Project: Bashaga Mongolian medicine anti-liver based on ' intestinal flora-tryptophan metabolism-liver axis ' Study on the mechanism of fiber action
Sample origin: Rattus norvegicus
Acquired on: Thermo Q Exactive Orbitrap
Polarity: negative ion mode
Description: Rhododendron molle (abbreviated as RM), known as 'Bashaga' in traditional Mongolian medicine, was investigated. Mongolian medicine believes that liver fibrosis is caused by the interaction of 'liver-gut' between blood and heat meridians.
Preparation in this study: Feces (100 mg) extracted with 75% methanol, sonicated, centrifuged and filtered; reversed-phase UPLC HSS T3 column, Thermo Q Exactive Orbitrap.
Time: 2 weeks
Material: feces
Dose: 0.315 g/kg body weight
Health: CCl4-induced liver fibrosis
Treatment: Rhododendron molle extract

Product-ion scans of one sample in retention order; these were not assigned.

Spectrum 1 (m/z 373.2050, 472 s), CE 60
strong (>30%): 79.9558

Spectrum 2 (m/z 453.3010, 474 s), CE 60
strong (>30%): 92.3389 92.3441
medium (5-30%): 61.8135 63.4471 78.9575 84.3138 95.9263 284.3972

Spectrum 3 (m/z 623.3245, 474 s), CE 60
strong (>30%): 79.9557 95.9507 96.9584
medium (5-30%): 61.9868 75.0834 82.9701 95.9278 118.9368 140.8139 208.2427 377.2204

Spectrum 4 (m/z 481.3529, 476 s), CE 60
strong (>30%): 78.9577 96.9587 134.9518 462.7809

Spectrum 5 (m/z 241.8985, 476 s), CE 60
strong (>30%): 103.9187
medium (5-30%): 61.9869

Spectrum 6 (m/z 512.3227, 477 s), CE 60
strong (>30%): 61.9869
medium (5-30%): 79.9558 96.9586
weak (<5%): 56.9886 69.0397 77.0834 88.0611 102.9168

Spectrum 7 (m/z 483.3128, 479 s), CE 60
strong (>30%): 65.3212 92.3402 92.3456 332.9532 412.1578
medium (5-30%): 60.4946 99.1241 149.3109

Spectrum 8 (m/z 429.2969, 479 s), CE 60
strong (>30%): 87.0549 99.0548
medium (5-30%): 54.8986 72.0438 73.9808 74.0230 119.9078 222.0792 396.1215

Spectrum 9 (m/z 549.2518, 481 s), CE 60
strong (>30%): 61.9868 115.9192
medium (5-30%): 142.9314 240.0430 292.8647 306.9296 312.7611

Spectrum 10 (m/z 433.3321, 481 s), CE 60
strong (>30%): 65.9511 70.9226 96.0962 169.9802 184.8199 254.0984

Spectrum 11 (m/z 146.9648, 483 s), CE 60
strong (>30%): 61.9869
weak (<5%): 87.9238

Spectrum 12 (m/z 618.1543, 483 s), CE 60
strong (>30%): 162.8378
medium (5-30%): 53.0817 61.9869 160.8414 173.8097 523.8003

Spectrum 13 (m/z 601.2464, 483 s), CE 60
strong (>30%): 61.9868 66.9028 77.9826 99.9243 115.9193 196.1380 212.8673 300.1521 523.8350

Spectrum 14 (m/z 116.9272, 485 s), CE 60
strong (>30%): 99.9243
medium (5-30%): 100.9244 116.9271

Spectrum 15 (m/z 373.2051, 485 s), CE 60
strong (>30%): 79.9558

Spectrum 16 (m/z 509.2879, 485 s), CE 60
strong (>30%): 78.9576
medium (5-30%): 63.9181 96.9586 290.7090 440.0681 444.6650 495.0170

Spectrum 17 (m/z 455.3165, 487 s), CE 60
strong (>30%): 83.0485 455.3131
medium (5-30%): 71.0214 185.0639 290.8621

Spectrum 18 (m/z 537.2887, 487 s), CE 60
strong (>30%): 96.9586
medium (5-30%): 78.9575 79.9559 95.9508
weak (<5%): 61.9870 80.9635 148.1198 160.1119 531.1987

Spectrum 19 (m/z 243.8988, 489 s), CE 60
strong (>30%): 61.9869

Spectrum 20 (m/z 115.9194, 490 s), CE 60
strong (>30%): 99.9243
medium (5-30%): 115.9193
weak (<5%): 100.9244

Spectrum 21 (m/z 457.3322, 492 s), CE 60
strong (>30%): 83.0487 85.0278 115.0281 136.0103 150.1499 299.7609 444.8498 457.3304

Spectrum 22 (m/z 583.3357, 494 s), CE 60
strong (>30%): 61.9869

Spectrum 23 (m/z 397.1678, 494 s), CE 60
strong (>30%): 99.9243 116.9269
medium (5-30%): 100.9247 115.9191
weak (<5%): 109.9697 132.8537 276.0407

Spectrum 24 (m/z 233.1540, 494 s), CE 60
strong (>30%): 92.3448 233.1537
medium (5-30%): 51.4370 54.6100 65.3654 76.8237 79.7938 88.5238 92.3398 93.7599 114.6213 149.7433 199.7623

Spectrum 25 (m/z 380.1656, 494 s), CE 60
strong (>30%): 92.3409 99.9242
medium (5-30%): 59.9674 60.7168 63.1786 67.8207 81.3931 92.3458 92.7847 112.6865 307.5220

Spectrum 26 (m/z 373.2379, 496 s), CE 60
strong (>30%): 79.9558
medium (5-30%): 112.8817 121.0642 132.9674 149.0595 177.9138 188.1281 268.8825
weak (<5%): 65.9191 114.9917 206.8473 357.1525

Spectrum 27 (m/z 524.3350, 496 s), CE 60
strong (>30%): 78.9575
medium (5-30%): 61.9867 96.9587 472.0212
weak (<5%): 79.9559 173.0350 208.2002

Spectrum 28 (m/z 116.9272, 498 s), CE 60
strong (>30%): 99.9243
medium (5-30%): 100.9244 116.9271

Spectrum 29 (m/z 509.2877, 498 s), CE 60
strong (>30%): 78.9575
medium (5-30%): 96.9585 303.9981 404.6848
weak (<5%): 61.9871 75.0391 111.1022 393.7329

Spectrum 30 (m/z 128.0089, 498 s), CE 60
strong (>30%): 55.9001 72.0811 85.9250 121.1310

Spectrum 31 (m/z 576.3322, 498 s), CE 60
strong (>30%): 140.0491 142.0645
medium (5-30%): 57.9884 122.0885 168.0435 520.9778

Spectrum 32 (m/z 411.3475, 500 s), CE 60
strong (>30%): 73.0281
medium (5-30%): 51.0186 52.9145 126.1330 154.9015 272.2416 333.7667

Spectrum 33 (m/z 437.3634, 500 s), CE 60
strong (>30%): 73.0279 78.9575
medium (5-30%): 248.2077 281.8306

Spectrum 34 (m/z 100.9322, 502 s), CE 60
strong (>30%): 100.9320
medium (5-30%): 96.1315

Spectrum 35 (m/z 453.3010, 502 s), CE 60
strong (>30%): 79.9640 150.8707 160.1696 218.0484 234.9950 404.0029

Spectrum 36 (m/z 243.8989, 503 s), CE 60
strong (>30%): 61.9869

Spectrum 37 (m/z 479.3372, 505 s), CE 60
strong (>30%): 61.9869 96.9584
medium (5-30%): 62.0418 63.9926 211.1641 289.7342

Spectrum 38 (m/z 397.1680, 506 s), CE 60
strong (>30%): 99.9243 116.9272
medium (5-30%): 61.0313 74.0231 108.9163 115.9190 120.0646

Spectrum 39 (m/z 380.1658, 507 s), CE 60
strong (>30%): 99.9243
medium (5-30%): 92.3394 92.3453

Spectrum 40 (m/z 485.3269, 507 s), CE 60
strong (>30%): 53.3513 64.7810 92.3415 104.3620 126.1881 126.7004 165.6934 216.6300 219.0749 377.2835

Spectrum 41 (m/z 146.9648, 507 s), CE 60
strong (>30%): 61.9869

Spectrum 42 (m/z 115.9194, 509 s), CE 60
strong (>30%): 99.9243
medium (5-30%): 115.9193
weak (<5%): 100.9243

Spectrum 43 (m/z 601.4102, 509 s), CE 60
strong (>30%): 59.9763 61.9868 178.9322 294.7264 300.2098 358.0060 376.3337 399.9228 564.4764

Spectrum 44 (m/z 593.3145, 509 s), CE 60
strong (>30%): 96.9587
medium (5-30%): 79.9559 93.8773 125.9800 169.1885 423.4274

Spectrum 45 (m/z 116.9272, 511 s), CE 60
strong (>30%): 99.9243
medium (5-30%): 100.9244 116.9271

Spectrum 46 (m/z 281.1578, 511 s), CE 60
strong (>30%): 92.3399
medium (5-30%): 50.1677 60.3246 60.8524 64.1709 164.9115 168.6781 237.0453

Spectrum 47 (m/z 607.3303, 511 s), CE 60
strong (>30%): 79.9557 95.9507
medium (5-30%): 96.9587 486.2190

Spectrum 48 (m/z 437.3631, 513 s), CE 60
strong (>30%): 73.0279
medium (5-30%): 58.7864 65.1087 68.1468 92.3406 180.1015

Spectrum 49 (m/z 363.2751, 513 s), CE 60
strong (>30%): 99.9242 130.9795 144.0687 151.0598 168.9553 200.1596

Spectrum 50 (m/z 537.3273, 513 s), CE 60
strong (>30%): 96.9586
medium (5-30%): 60.0111 61.9870 98.0086 185.9317 298.3624

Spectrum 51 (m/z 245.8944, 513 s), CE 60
strong (>30%): 61.9869
weak (<5%): 92.3440

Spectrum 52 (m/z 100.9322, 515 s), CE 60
strong (>30%): 100.9321
medium (5-30%): 54.0509

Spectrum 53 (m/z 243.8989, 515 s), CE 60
strong (>30%): 61.9869

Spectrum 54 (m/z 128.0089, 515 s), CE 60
strong (>30%): 92.3403
medium (5-30%): 60.6310 63.9974 90.0891 104.8299 111.6032

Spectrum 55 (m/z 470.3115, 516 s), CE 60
strong (>30%): 61.9869
medium (5-30%): 78.9573 139.1375 266.7778 456.1474
weak (<5%): 127.9388 221.9821

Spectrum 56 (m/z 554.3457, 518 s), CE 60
strong (>30%): 61.9868 78.9574
medium (5-30%): 61.8997 348.2267

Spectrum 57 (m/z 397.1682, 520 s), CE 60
strong (>30%): 57.9985 72.9281 99.9240 114.9759 116.9268 241.9663

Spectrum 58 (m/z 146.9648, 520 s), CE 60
strong (>30%): 61.9869
medium (5-30%): 87.9237

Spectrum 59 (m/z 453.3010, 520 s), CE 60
strong (>30%): 52.0527 180.9284 188.0943 192.0938 209.1384

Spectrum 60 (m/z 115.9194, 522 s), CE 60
strong (>30%): 99.9243
medium (5-30%): 115.9192
weak (<5%): 100.9244

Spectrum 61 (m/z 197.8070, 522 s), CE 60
strong (>30%): 61.9868 162.8380
medium (5-30%): 99.9246 160.8411

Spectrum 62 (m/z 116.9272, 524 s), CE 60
strong (>30%): 99.9244
medium (5-30%): 100.9245 116.9271

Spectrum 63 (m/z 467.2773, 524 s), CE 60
strong (>30%): 78.9575
medium (5-30%): 96.9587
weak (<5%): 152.9950
